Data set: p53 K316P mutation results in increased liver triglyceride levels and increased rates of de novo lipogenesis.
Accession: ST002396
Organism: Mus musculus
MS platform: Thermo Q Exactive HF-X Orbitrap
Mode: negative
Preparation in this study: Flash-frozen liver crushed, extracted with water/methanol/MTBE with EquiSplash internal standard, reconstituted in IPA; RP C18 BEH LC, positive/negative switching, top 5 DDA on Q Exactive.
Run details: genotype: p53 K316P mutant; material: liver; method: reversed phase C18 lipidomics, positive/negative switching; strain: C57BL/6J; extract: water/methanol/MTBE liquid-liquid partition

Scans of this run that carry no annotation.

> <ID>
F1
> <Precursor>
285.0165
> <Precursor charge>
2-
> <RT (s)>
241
257.0213, Intensität 100
264.9872, Intensität 37
217.4414, Intensität 31
244.9835, Intensität 30
216.9885, Intensität 17
60.6788, Intensität 15
172.5385, Intensität 10
262.4223, Intensität 9
224.9984, Intensität 8
126.4046, Intensität 8
58.9547, Intensität 8
66.7922, Intensität 7
61.3878, Intensität 7
$$$$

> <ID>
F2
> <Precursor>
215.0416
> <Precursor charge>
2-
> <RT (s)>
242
194.9868, Intensität 100
122.8931, Intensität 81
186.8972, Intensität 67
166.9921, Intensität 52
125.8724, Intensität 52
128.9947, Intensität 27
60.7346, Intensität 23
60.7315, Intensität 18
116.9951, Intensität 17
87.9869, Intensität 16
121.9501, Intensität 16
217.8248, Intensität 15
211.6558, Intensität 14
110.3997, Intensität 13
52.8203, Intensität 12
$$$$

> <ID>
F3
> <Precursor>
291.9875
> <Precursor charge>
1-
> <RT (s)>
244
228.0249, Intensität 100
291.9872, Intensität 97
218.9427, Intensität 5
$$$$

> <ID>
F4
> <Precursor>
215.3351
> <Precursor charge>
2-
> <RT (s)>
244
125.8722, Intensität 100
194.9879, Intensität 98
122.8933, Intensität 91
186.8976, Intensität 79
166.9921, Intensität 67
218.9250, Intensität 34
195.0059, Intensität 30
157.8620, Intensität 30
128.9947, Intensität 28
218.9443, Intensität 21
185.6277, Intensität 19
78.9179, Intensität 19
190.0593, Intensität 19
61.9873, Intensität 18
77.3592, Intensität 18
106.7678, Intensität 17
55.2269, Intensität 17
53.2357, Intensität 17
$$$$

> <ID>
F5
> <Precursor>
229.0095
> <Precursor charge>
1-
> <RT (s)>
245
229.0094, Intensität 100
$$$$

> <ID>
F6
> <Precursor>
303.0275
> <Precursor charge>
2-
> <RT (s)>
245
257.0215, Intensität 100
282.9823, Intensität 38
217.1509, Intensität 38
216.9899, Intensität 27
60.6928, Intensität 13
254.9847, Intensität 13
67.6054, Intensität 13
79.9563, Intensität 12
103.9901, Intensität 11
134.5604, Intensität 10
257.0443, Intensität 9
$$$$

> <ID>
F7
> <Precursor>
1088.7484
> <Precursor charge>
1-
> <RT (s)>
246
197.1295, Intensität 100
155.0818, Intensität 63
143.1180, Intensität 54
1088.7399, Intensität 40
508.3527, Intensität 33
256.2043, Intensität 31
282.1863, Intensität 31
226.0542, Intensität 27
101.0712, Intensität 26
151.9686, Intensität 25
208.7886, Intensität 25
137.1673, Intensität 24
$$$$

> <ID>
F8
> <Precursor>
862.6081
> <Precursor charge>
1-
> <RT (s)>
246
60.9768, Intensität 100
213.0149, Intensität 79
653.2676, Intensität 57
60.9797, Intensität 56
431.1981, Intensität 55
310.0139, Intensität 49
$$$$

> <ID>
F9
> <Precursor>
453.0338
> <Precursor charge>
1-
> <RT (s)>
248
453.0339, Intensität 100
213.0138, Intensität 51
143.0107, Intensität 24
302.2246, Intensität 9
399.2992, Intensität 7
297.7665, Intensität 7
123.8626, Intensität 6
140.1718, Intensität 6
153.8587, Intensität 6
$$$$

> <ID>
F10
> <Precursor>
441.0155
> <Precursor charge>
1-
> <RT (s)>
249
441.0165, Intensität 100
215.1005, Intensität 32
96.9592, Intensität 7
411.1293, Intensität 5
335.1788, Intensität 5
263.0651, Intensität 4
400.4293, Intensität 4
$$$$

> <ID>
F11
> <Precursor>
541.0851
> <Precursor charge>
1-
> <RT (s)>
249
497.0960, Intensität 100
213.0142, Intensität 77
255.2297, Intensität 13
292.9789, Intensität 9
174.1028, Intensität 9
155.1796, Intensität 9
281.2086, Intensität 9
147.1707, Intensität 8
57.0865, Intensität 8
$$$$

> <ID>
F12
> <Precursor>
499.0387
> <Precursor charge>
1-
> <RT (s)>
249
453.0341, Intensität 100
213.0142, Intensität 27
302.1953, Intensität 24
446.1431, Intensität 19
308.9904, Intensität 14
$$$$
